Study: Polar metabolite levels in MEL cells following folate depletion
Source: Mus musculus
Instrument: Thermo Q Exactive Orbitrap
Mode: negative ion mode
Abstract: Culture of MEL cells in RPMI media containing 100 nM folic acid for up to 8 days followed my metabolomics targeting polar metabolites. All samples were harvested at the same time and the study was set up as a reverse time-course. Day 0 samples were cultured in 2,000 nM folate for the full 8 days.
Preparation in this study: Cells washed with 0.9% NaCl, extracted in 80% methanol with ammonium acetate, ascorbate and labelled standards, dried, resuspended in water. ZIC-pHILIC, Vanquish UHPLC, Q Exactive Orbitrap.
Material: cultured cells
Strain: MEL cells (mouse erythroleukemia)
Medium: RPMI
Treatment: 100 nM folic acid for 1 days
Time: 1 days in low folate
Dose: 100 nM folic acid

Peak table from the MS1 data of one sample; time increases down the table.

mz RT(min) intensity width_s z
174.947 10.86 3.4e5 18 -
350.042 10.86 2.6e5 9 -
254.698 10.86 2.4e5 14 -
377.014 10.86 2.4e5 11 -
230.992 10.86 1.7e5 14 -
232.925 10.86 1.6e5 41 -
852.116 10.86 1.2e5 12 -
252.974 10.86 1.1e5 9 -
266.968 10.86 1.0e5 9 -
338.990 10.86 9.4e4 9 -
91.022 10.86 9.1e4 459 -
467.046 10.86 7.1e4 14 -
180.953 10.86 7.0e4 12 -
100.041 10.86 6.8e4 50 -
503.058 10.86 5.6e4 8 -
270.987 10.86 5.2e4 9 -
133.065 10.90 3.6e5 14 -
403.557 10.90 3.4e5 14 -
348.027 10.90 3.3e5 7 -
132.963 10.90 2.7e5 16 -
382.552 10.90 2.4e5 14 -
303.013 10.90 2.2e5 14 -
386.971 10.90 2.2e5 11 -
132.973 10.90 2.1e5 11 -
154.997 10.90 1.8e5 14 -
133.023 10.90 1.6e5 16 -
159.011 10.90 1.3e5 14 -
119.017 10.90 1.2e5 14 -
549.064 10.90 1.1e5 14 -
325.042 10.90 8.9e4 12 -
387.012 10.93 4.3e5 16 -
603.968 10.93 3.6e5 16 -
188.972 10.93 3.1e5 9 -
316.955 10.93 2.4e5 14 -
431.041 10.93 1.2e5 9 -
171.140 10.93 1.2e5 44 -
199.002 10.93 1.1e5 16 -
459.033 10.93 1.0e5 14 -
136.950 10.93 9.6e4 11 -
201.039 10.93 7.5e4 11 -
625.937 10.97 5.3e5 16 1
321.064 10.97 3.2e5 11 -
442.089 10.97 2.8e5 44 -
549.939 10.97 2.3e5 16 -
314.966 10.97 1.5e5 16 -
445.055 10.97 1.3e5 16 -
584.941 10.97 1.1e5 14 -
506.293 10.97 1.1e5 10 -
74.994 10.97 1.1e5 11 -
423.056 10.97 8.7e4 14 -
125.025 10.97 6.1e4 25 -
278.953 11.01 5.5e5 16 -
641.916 11.01 4.2e5 16 -
532.450 11.01 3.7e5 9 -
545.969 11.01 3.7e5 14 1
158.926 11.01 3.4e5 14 -
565.962 11.01 3.0e5 14 1
528.461 11.01 3.0e5 9 -
573.952 11.01 3.0e5 14 -
463.971 11.01 2.4e5 11 -
770.477 11.01 2.3e5 11 -
235.992 11.01 2.1e5 14 -
392.905 11.01 2.0e5 11 -
565.920 11.01 1.9e5 18 -
264.977 11.01 1.8e5 14 -
312.465 11.01 1.8e5 16 -
583.918 11.01 1.7e5 11 -
789.452 11.01 1.6e5 11 -
587.982 11.01 1.6e5 14 -
235.014 11.01 1.5e5 16 -
126.500 11.01 1.4e5 16 -
781.464 11.01 1.4e5 9 -
311.470 11.01 1.3e5 14 -
481.062 11.01 1.1e5 14 -
484.980 11.01 1.1e5 11 -
513.975 11.01 1.0e5 14 -
301.475 11.01 9.5e4 7 -
583.968 11.01 9.3e4 14 -
933.023 11.01 8.9e4 11 -
260.861 11.01 8.7e4 7 -
157.087 11.01 7.4e4 81 -
279.454 11.01 7.2e4 11 -
273.461 11.01 7.1e4 11 -
87.045 11.01 5.9e4 23 -
416.485 11.01 5.8e4 11 -
505.601 11.03 4.1e4 7 -
271.966 11.05 3.8e5 11 -
476.991 11.05 2.0e5 11 -
465.067 11.05 2.0e5 11 -
796.035 11.05 2.0e5 14 -
290.968 11.05 1.3e5 16 -
351.058 11.05 1.3e5 18 -
408.882 11.05 1.2e5 11 -
505.607 11.05 1.1e5 11 -
265.149 11.05 1.0e5 79 -
115.077 11.05 8.6e4 269 -
609.966 11.05 8.4e4 9 -
118.999 11.05 7.9e4 11 -
506.365 11.05 6.9e4 17 -
384.083 11.05 6.9e4 16 -
127.999 11.05 6.5e4 53 -
236.949 11.05 5.8e4 9 -
90.028 11.05 5.7e4 11 -
94.965 11.05 5.5e4 18 -
535.039 11.09 4.3e5 14 1
203.068 11.09 3.0e5 16 -
792.052 11.09 1.6e5 9 -
112.041 11.09 7.1e4 70 -
407.099 11.09 6.6e4 16 -
501.219 11.09 5.6e4 9 -
546.504 11.12 1.4e5 11 2
497.056 11.12 1.2e5 21 -
241.218 11.12 1.1e5 127 -
505.940 11.12 1.1e5 7 -
383.028 11.12 9.4e4 16 -
170.997 11.12 8.9e4 14 -
274.141 11.12 7.5e4 11 -
136.963 11.12 6.1e4 25 -
421.105 11.12 5.8e4 12 -
533.207 11.12 5.8e4 18 -
156.067 11.12 5.4e4 37 -
369.058 11.12 5.1e4 14 -
134.978 11.12 5.1e4 9 -
387.035 11.12 4.8e4 9 -
185.082 11.12 4.3e4 53 -
126.020 11.12 3.9e4 58 -
505.042 11.12 3.2e4 11 -
504.001 11.12 2.5e4 7 -
135.025 11.16 1.9e5 14 -
307.032 11.16 1.6e5 23 -
439.098 11.16 1.5e5 16 -
390.956 11.16 1.3e5 16 -
304.983 11.16 1.2e5 16 -
172.002 11.16 8.3e4 30 -
96.985 11.16 7.2e4 130 -
169.099 11.16 7.2e4 16 -
101.061 11.16 6.5e4 468 -
102.020 11.16 6.1e4 70 -
272.001 11.20 3.8e5 14 -
211.002 11.20 2.6e5 16 1
96.978 11.20 2.6e5 9 -
282.523 11.20 2.4e5 12 -
125.900 11.20 2.2e5 21 -
328.938 11.20 1.1e5 12 -
419.025 11.20 1.0e5 12 -
554.495 11.20 8.7e4 16 -
244.962 11.20 8.6e4 16 -
456.994 11.20 8.3e4 12 -
233.031 11.20 7.3e4 14 -
346.949 11.20 7.0e4 14 -
323.030 11.20 6.4e4 14 -
381.033 11.20 5.8e4 23 -
129.039 11.20 5.0e4 70 -
387.971 11.20 5.0e4 28 -
135.039 11.20 4.6e4 14 -
308.073 11.20 4.4e4 12 -
310.989 11.24 5.4e5 21 -
390.038 11.24 4.3e5 19 -
349.023 11.24 4.2e5 14 -
425.040 11.24 3.4e5 16 -
587.033 11.24 1.9e5 14 -
309.993 11.24 1.4e5 21 -
239.004 11.24 1.1e5 25 -
382.041 11.24 9.3e4 12 -
424.043 11.24 9.2e4 12 -
389.018 11.24 9.0e4 12 -
348.027 11.24 8.6e4 16 -
152.987 11.24 8.3e4 32 -
422.039 11.24 6.8e4 14 -
152.535 11.24 6.4e4 16 -
152.036 11.24 6.3e4 47 -
473.171 11.24 5.8e4 14 -
404.030 11.24 4.3e4 12 -
685.012 11.24 4.1e4 9 -
233.155 11.24 2.6e4 9 -
519.192 11.26 4.9e4 17 -
415.038 11.28 4.1e5 14 -
309.507 11.28 4.0e5 16 2
228.997 11.28 2.4e5 16 -
388.967 11.28 2.3e5 28 -
323.077 11.28 1.9e5 14 -
406.033 11.28 1.7e5 16 -
142.051 11.28 1.1e5 474 -
294.180 11.28 1.1e5 379 -
135.037 11.28 1.1e5 21 -
207.023 11.28 6.9e4 9 -
317.100 11.28 6.7e4 16 -
163.062 11.28 5.0e4 63 -
159.067 11.28 4.8e4 63 -
424.056 11.28 4.8e4 16 -
182.997 11.28 4.6e4 12 -
326.975 11.28 4.0e4 14 -
89.006 11.28 3.7e4 9 -
365.038 11.32 4.2e5 37 1
362.052 11.32 1.0e5 16 -
157.012 11.32 6.8e4 16 -
175.015 11.32 5.8e4 19 -
527.067 11.32 5.1e4 9 -
137.941 11.32 4.8e4 44 -
176.021 11.32 4.7e4 9 -
135.045 11.32 4.7e4 63 -
235.171 11.32 4.7e4 21 -
211.034 11.32 4.4e4 9 -
146.025 11.32 3.5e4 21 -
466.944 11.32 3.4e4 26 -
303.084 11.36 2.6e5 14 -
332.064 11.36 8.6e4 16 -
175.035 11.36 8.3e4 12 -
129.092 11.36 7.2e4 237 -
469.012 11.36 4.7e4 16 -
134.988 11.36 4.4e4 16 -
366.069 11.36 3.4e4 12 -
349.055 11.39 5.5e5 21 1
117.020 11.39 3.8e5 91 -
199.002 11.39 2.6e5 14 -
467.046 11.39 2.4e5 14 -
96.978 11.39 2.4e5 51 -
381.083 11.39 2.0e5 16 -
451.051 11.39 8.2e4 12 -
400.995 11.39 5.8e4 14 -
112.012 11.39 5.6e4 44 -
157.051 11.39 4.6e4 56 -
489.028 11.39 4.5e4 9 -
347.004 11.43 2.3e5 12 -
357.001 11.43 2.1e5 14 -
132.031 11.43 1.8e5 16 -
519.054 11.43 1.6e5 8 -
435.056 11.43 1.5e5 14 -
160.963 11.43 1.4e5 14 -
447.064 11.43 1.4e5 12 -
103.999 11.43 1.2e5 129 -
445.017 11.43 1.1e5 12 -
428.086 11.43 9.9e4 14 -
328.993 11.43 8.6e4 12 -
281.005 11.43 7.2e4 12 -
302.011 11.43 7.1e4 9 -
236.949 11.43 6.5e4 12 -
380.017 11.43 5.8e4 14 -
337.001 11.43 5.8e4 12 -
304.062 11.43 5.6e4 12 -
378.983 11.43 5.6e4 14 -
220.984 11.43 5.4e4 14 -
364.057 11.43 5.3e4 9 -
142.999 11.43 4.8e4 12 -
93.035 11.43 4.4e4 9 -
294.051 11.43 4.2e4 33 -
173.083 11.43 4.2e4 51 -
177.041 11.43 4.0e4 19 -
116.935 11.43 3.7e4 44 -
523.059 11.43 3.6e4 12 -
99.020 11.43 3.5e4 26 -
117.056 11.43 3.0e4 47 -
331.009 11.47 3.6e5 14 -
361.019 11.47 3.3e5 14 -
175.036 11.47 2.9e5 9 -
232.953 11.47 2.2e5 12 -
360.106 11.47 1.3e5 12 -
262.964 11.47 1.2e5 19 -
186.047 11.47 9.7e4 14 -
254.992 11.47 9.6e4 14 -
288.960 11.47 9.5e4 14 -
206.968 11.47 9.0e4 19 -
226.943 11.47 7.6e4 14 -
136.965 11.47 5.7e4 21 -
212.037 11.47 5.5e4 14 -
72.970 11.47 4.4e4 47 -
359.004 11.47 4.1e4 16 -
187.062 11.47 3.8e4 9 -
115.004 11.51 3.9e5 40 -
402.013 11.51 3.4e5 19 -
125.901 11.51 1.7e5 40 -
535.086 11.51 1.3e5 16 -
114.937 11.51 7.9e4 131 -
275.089 11.51 6.3e4 12 -
189.005 11.51 6.0e4 44 -
371.540 11.51 5.6e4 14 -
332.022 11.51 5.5e4 9 -
366.939 11.51 5.1e4 14 -
138.988 11.51 4.6e4 16 -
326.189 11.51 4.4e4 58 -
314.966 11.51 2.7e4 12 -
208.986 11.51 2.5e4 14 -
368.057 11.55 2.4e5 37 1
233.530 11.55 7.7e4 14 -
241.013 11.55 7.2e4 12 -
336.329 11.55 4.0e4 56 -
155.072 11.55 3.6e4 37 -
486.078 11.55 3.0e4 12 -
154.960 11.55 2.9e4 9 -
490.049 11.59 6.8e4 16 -
125.025 11.59 6.3e4 40 -
137.025 11.59 4.4e4 44 -
142.999 11.59 4.0e4 23 -
288.132 11.59 3.5e4 14 -
144.031 11.59 3.3e4 33 -
133.087 11.59 3.0e4 19 -
289.069 11.63 3.3e5 12 1
261.073 11.63 1.2e5 12 -
271.058 11.63 6.7e4 12 -
206.031 11.63 6.6e4 19 -
386.067 11.63 5.3e4 40 -
305.053 11.63 4.1e4 14 -
157.012 11.63 3.9e4 14 -
139.052 11.63 3.5e4 12 -
136.863 11.63 3.4e4 19 -
208.935 11.63 3.4e4 21 -
201.136 11.63 3.3e4 12 -
328.060 11.63 3.0e4 9 -
258.922 11.67 8.3e4 33 -
295.032 11.67 6.1e4 12 -
294.030 11.67 5.1e4 21 -
487.202 11.67 4.9e4 26 -
94.978 11.67 4.6e4 30 -
188.940 11.67 4.5e4 16 -
643.121 11.67 4.4e4 9 -
441.182 11.67 4.3e4 30 -
393.050 11.67 3.9e4 49 -
634.219 11.67 3.9e4 12 -
158.945 11.67 3.8e4 14 -
321.056 11.67 3.5e4 9 -
309.174 11.67 3.4e4 12 -
235.047 11.67 3.3e4 19 -
140.979 11.67 2.6e4 12 -
118.999 11.70 4.0e5 16 -
252.478 11.70 1.8e5 19 -
132.868 11.70 1.0e5 42 -
359.044 11.70 1.0e5 33 -
175.017 11.70 1.0e5 12 -
244.471 11.70 9.8e4 16 -
149.010 11.70 7.9e4 14 -
501.218 11.70 6.0e4 25 1
212.835 11.70 5.9e4 40 -
431.101 11.70 5.3e4 14 -
352.062 11.70 4.8e4 26 -
239.141 11.70 4.5e4 35 -
382.067 11.70 4.4e4 19 -
315.002 11.70 4.3e4 26 -
250.948 11.70 3.9e4 40 -
312.173 11.70 3.5e4 21 -
173.046 11.70 3.2e4 33 -
364.987 11.70 2.9e4 19 -
138.942 11.70 2.7e4 23 -
509.934 11.72 2.5e4 14 -
386.018 11.74 4.2e5 19 1
487.952 11.74 2.4e5 16 1
226.997 11.74 1.1e5 30 -
521.941 11.74 9.0e4 14 -
173.958 11.74 6.8e4 51 -
487.967 11.74 6.1e4 16 -
134.865 11.74 5.4e4 28 -
503.930 11.74 4.4e4 11 -
288.085 11.74 4.4e4 19 -
238.021 11.74 3.5e4 21 -
223.799 11.74 3.5e4 21 -
137.987 11.74 3.3e4 23 -
168.013 11.74 3.1e4 28 -
86.025 11.74 2.8e4 14 -
225.797 11.74 2.7e4 12 -
321.047 11.74 2.7e4 23 -
351.058 11.78 3.5e5 28 -
356.977 11.78 1.3e5 30 -
306.051 11.78 9.6e4 16 -
253.003 11.78 8.8e4 33 -
175.018 11.78 8.2e4 12 -
154.948 11.78 7.8e4 51 -
171.103 11.78 6.9e4 361 -
254.016 11.78 6.5e4 28 -
391.983 11.78 6.4e4 28 -
174.955 11.78 4.3e4 58 -
140.036 11.78 4.0e4 40 -
222.916 11.78 3.7e4 19 -
525.912 11.78 3.5e4 12 -
146.025 11.78 3.3e4 16 -
166.958 11.78 3.0e4 14 -
273.483 11.78 2.9e4 12 -
278.999 11.82 1.8e5 47 -
187.025 11.82 1.4e5 16 -
314.007 11.82 9.0e4 35 -
380.545 11.82 8.9e4 14 -
143.035 11.82 8.2e4 33 -
175.034 11.82 8.1e4 21 -
143.072 11.82 5.9e4 305 -
300.048 11.82 5.1e4 14 -
342.096 11.82 4.8e4 9 -
189.041 11.82 4.0e4 28 -
147.067 11.82 3.9e4 33 -
323.063 11.82 3.8e4 26 -
744.089 11.82 3.5e4 12 -
175.062 11.82 3.4e4 37 -
175.102 11.82 3.2e4 35 -
337.043 11.82 3.0e4 12 -
127.040 11.82 3.0e4 14 -
220.179 11.82 3.0e4 28 -
227.093 11.82 2.6e4 12 -
78.959 11.86 5.0e5 12 -
312.009 11.86 3.4e5 35 -
94.993 11.86 1.7e5 70 -
210.034 11.86 8.9e4 47 -
405.074 11.86 7.3e4 14 -
274.058 11.86 5.7e4 12 -
